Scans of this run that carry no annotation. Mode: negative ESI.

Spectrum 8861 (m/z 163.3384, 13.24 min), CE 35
[
- 92.0501|313
- 118.9922|593
- 120.0450|999
- 136.0401|340
]

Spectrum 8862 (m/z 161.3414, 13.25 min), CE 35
[
- 57.0343|710
- 99.0448|999
- 125.8723|483
]

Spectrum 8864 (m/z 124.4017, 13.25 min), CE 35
[
- 96.9597|999
]

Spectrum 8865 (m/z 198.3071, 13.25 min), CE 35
[
- 61.9881|22
- 74.0245|31
- 123.9017|32
- 137.0967|11
- 153.8995|26
- 155.1073|26
- 160.8415|355
- 162.8385|999
- 163.8392|13
- 181.0862|10
]

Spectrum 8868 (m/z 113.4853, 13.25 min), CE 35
[
- 68.9955|999
- 69.9988|12
]

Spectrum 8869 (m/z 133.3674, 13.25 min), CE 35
[
- 62.0094|320
- 89.0239|286
- 115.9205|999
]

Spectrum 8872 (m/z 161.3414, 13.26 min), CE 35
[
- 57.0343|520
- 59.0137|579
- 99.0445|999
- 101.0240|631
- 124.9798|446
]

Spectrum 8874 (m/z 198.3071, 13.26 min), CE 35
[
- 61.9881|23
- 74.0244|33
- 123.9016|21
- 137.0969|11
- 153.8996|21
- 155.1073|24
- 160.8415|385
- 162.8385|999
- 163.8388|24
]

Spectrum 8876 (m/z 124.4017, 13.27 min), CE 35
[
- 96.9597|999
]

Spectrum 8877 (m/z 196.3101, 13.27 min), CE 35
[
- 86.0067|54
- 87.0031|254
- 127.0508|16
- 128.0348|59
- 151.0606|33
- 153.0916|23
- 158.8464|20
- 160.8415|999
- 161.8418|27
]

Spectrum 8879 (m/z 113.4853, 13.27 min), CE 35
[
- 68.9955|999
]

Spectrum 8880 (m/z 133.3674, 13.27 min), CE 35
[
- 62.0094|545
- 87.0447|329
- 89.0241|307
- 115.9204|999
]

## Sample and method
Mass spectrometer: Thermo Orbitrap Exploris 480
This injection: run type: pooled QC; chromatography: Reversed phase; ACQUITY UPLC HSS C18 (100 x 2.1mm,1.8um); sample source: Solvent Mixture; material: Urine
Title: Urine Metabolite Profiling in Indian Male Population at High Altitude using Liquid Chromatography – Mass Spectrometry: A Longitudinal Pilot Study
